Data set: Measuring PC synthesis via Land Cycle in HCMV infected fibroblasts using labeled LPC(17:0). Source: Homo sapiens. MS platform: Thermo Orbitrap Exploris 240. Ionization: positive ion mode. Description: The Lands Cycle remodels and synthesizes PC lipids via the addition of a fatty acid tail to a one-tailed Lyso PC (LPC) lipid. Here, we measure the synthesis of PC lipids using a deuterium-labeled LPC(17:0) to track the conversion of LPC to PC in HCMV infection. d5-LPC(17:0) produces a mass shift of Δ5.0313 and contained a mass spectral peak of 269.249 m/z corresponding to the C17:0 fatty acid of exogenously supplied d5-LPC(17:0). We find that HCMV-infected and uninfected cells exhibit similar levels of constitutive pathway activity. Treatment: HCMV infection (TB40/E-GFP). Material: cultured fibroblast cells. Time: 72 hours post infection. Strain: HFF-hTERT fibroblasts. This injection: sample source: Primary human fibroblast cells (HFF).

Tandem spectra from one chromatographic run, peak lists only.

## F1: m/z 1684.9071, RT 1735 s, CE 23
strong (>30%): 164.3694 230.8488 243.1403 301.9665 581.1515 1245.4280

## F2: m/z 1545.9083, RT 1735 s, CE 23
strong (>30%): 171.8671 176.5037 202.0886 241.9687 892.7326 967.6367 1050.2179 1392.4160

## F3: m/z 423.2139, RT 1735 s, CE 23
strong (>30%): 423.2135
medium (5-30%): 50.9494 115.1335 116.8620 216.2679 408.0984

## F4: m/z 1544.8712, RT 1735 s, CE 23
strong (>30%): 153.2005 198.3056 223.5720 332.4651 467.2163 697.2109 844.9014 857.0756 895.5780

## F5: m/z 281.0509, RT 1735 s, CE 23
strong (>30%): 73.9817 88.9781 145.8383 281.0508

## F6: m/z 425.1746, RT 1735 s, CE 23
strong (>30%): 63.9203 146.1722 166.1753 188.9811 383.2641 425.1747

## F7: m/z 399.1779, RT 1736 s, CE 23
strong (>30%): 399.1776
weak (<5%): 66.0946 167.1002

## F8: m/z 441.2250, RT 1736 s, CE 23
strong (>30%): 441.2249
weak (<5%): 146.1246 152.1094 165.9845 340.1514

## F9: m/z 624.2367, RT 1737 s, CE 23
strong (>30%): 104.0554 116.0302 218.1857 229.9375 270.7036 425.3379

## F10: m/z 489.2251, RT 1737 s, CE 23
strong (>30%): 489.2251
medium (5-30%): 69.9476 209.9499 237.1820 400.9846 439.9918

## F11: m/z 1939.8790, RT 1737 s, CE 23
strong (>30%): 471.3612 512.9836 523.2903 745.9805 885.2893

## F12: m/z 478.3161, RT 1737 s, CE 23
strong (>30%): 100.8915 173.9959 191.9032 277.2161 311.8179

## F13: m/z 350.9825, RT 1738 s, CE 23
strong (>30%): 90.9767 202.0656 220.9348 226.7812 282.9054
medium (5-30%): 66.0229 132.0990 237.1232 238.1336 270.3165

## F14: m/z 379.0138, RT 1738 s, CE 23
strong (>30%): 89.0695 102.1170 106.8936 170.1628 243.1812 326.2505 327.2868

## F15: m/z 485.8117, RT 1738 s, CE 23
strong (>30%): 60.9881 116.9199 194.2042 250.1652 252.9031

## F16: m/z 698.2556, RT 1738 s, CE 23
strong (>30%): 80.9476 90.9767 113.9851 239.0952 295.1025 368.2205 369.1210 463.0906 613.6011 648.7421

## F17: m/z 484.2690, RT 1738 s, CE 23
strong (>30%): 85.9243 193.0038 384.0571 431.6721 484.2760

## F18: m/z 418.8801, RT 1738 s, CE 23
strong (>30%): 60.0624 309.8454 337.3474 350.8919

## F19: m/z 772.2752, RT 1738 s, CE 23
strong (>30%): 80.9482 155.1357 168.0990 262.8824 269.1417 300.7755 323.9428 444.7650 546.0443 667.6266

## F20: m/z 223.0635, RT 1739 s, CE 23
strong (>30%): 223.0637
medium (5-30%): 52.0791 58.0169 61.0215 61.0452 170.0623 170.0817

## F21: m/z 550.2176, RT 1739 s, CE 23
strong (>30%): 84.0469 85.9007 98.0306 511.7608

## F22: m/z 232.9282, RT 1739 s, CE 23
strong (>30%): 140.1669 161.9450 223.0329

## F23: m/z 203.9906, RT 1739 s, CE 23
strong (>30%): 203.9907
medium (5-30%): 51.0331 88.9784 202.0888

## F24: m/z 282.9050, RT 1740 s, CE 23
strong (>30%): 203.0854
medium (5-30%): 67.0711 72.0958 75.9259 128.8399 153.8027 243.2643

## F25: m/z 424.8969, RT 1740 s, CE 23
strong (>30%): 72.0293 79.1117 142.9675 229.8582 330.7993 349.0816 407.1629 409.3816

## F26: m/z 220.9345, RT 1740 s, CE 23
strong (>30%): 90.9766
medium (5-30%): 69.0802 93.8587 104.9997 170.9018 177.2153 198.1150

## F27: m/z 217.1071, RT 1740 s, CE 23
strong (>30%): 217.1067 217.1216
medium (5-30%): 217.0867 217.1587

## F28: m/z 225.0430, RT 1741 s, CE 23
strong (>30%): 225.0431
medium (5-30%): 172.1380 202.8623

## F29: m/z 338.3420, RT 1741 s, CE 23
strong (>30%): 75.0260 182.0483 196.1402 202.0655 266.2624 338.3419
medium (5-30%): 164.1343

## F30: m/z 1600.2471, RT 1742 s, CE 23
strong (>30%): 157.0358 196.2853 196.7932 245.3874 334.6600 675.9029 1053.0212 1293.2443

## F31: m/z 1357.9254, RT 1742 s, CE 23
strong (>30%): 145.9793 236.9404 242.0911 1155.0360 1155.3138 1156.9617

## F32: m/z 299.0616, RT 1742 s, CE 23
strong (>30%): 62.0056 89.9106 104.0192 161.8404 162.8275 176.9790 179.0498 203.0708 277.8459 299.0616

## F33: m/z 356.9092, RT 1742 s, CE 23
strong (>30%): 65.0154 82.9168 92.0798 102.0878 168.9125 229.9510

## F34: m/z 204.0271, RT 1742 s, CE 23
strong (>30%): 204.0268
medium (5-30%): 82.0309 88.9782

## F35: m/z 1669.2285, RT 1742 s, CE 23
strong (>30%): 222.7903 302.5869 368.1142 407.1150 476.2457 1227.5045 1331.6346

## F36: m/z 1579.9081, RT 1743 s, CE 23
strong (>30%): 168.4294 418.1635 662.9152 1466.4935

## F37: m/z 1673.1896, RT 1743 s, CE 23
strong (>30%): 178.0415 323.8958 941.3708

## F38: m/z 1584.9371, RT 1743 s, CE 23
strong (>30%): 151.7215 154.9523 207.5081 226.4570 350.9104 672.8422 681.2330 748.5688 886.6373 961.3570

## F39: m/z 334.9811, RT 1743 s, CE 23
strong (>30%): 52.0224 64.9225 88.9782 205.0236

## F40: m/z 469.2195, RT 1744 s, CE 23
strong (>30%): 54.9699 55.9923 63.0722 64.0936 142.8464 146.9244 244.8214 469.2204

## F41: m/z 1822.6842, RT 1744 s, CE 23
strong (>30%): 336.9466 360.7395 374.4780 585.8294 1053.6173

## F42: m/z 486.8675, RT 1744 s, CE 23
strong (>30%): 55.0279 101.8947 115.1312 180.0514

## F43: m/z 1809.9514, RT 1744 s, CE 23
strong (>30%): 200.3722 213.4659 246.4563 250.9124 345.5779 350.8144 984.7328 1375.2699 1542.3959 1560.1757

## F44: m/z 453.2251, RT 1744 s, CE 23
strong (>30%): 132.1584 151.0737 185.8783 380.1997 453.2240

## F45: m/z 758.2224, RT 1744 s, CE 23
strong (>30%): 281.0509 299.0618 355.0695 415.0368 429.0885 503.1073
medium (5-30%): 221.0848 239.0952 341.0191 359.0294

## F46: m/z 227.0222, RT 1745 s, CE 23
strong (>30%): 60.0958 63.5262 71.0073 74.3344 83.3607 83.4817 91.3243 105.6711 157.6133 201.0629

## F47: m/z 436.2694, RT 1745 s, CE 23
strong (>30%): 62.9743 108.4382 118.4228 128.6619 134.3517 153.6914 221.1849 221.7066 389.3863

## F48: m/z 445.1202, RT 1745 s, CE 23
strong (>30%): 63.8877 82.0910 109.8985 128.8873 331.0323 359.0292

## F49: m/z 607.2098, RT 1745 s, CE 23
strong (>30%): 67.8950 73.0073 121.1072 135.9129 211.2029 225.0431 338.9148

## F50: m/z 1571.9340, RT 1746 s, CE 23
strong (>30%): 151.5318 170.0832 220.7334 235.1727 265.3492 270.2502 371.6904 485.6360 1106.4613 1133.3900

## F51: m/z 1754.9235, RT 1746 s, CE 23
strong (>30%): 210.6879 300.2273 1068.4589 1693.4948

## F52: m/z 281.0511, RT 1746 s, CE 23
strong (>30%): 102.0155 102.1042 271.0363 281.0517

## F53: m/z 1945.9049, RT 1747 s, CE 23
strong (>30%): 258.5394 265.7502 312.1809 937.0441 1378.5792 1417.8557 1843.9252

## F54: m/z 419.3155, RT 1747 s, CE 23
strong (>30%): 92.9962 115.0459 124.9808 128.0387 136.8297 333.8520

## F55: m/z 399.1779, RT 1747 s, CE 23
strong (>30%): 399.1777
weak (<5%): 51.9348 59.0355 157.0930 325.1571

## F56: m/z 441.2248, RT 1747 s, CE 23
strong (>30%): 441.2244
weak (<5%): 53.0783 155.8392

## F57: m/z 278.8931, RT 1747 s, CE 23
strong (>30%): 151.8943 171.8020 180.1174

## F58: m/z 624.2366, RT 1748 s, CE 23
strong (>30%): 88.9780 104.9425 181.0322 239.0950 245.1487 264.2345 369.1217 525.8214

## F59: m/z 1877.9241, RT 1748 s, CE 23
strong (>30%): 190.2677 198.0024 248.0988 324.7775 370.0420 407.9685 452.0801 632.3153 733.1699 1059.3500

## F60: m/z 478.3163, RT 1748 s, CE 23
strong (>30%): 62.9206 63.0920 72.0891 194.1549 207.0742 258.0438 263.2862 393.8002 425.0376 428.8903
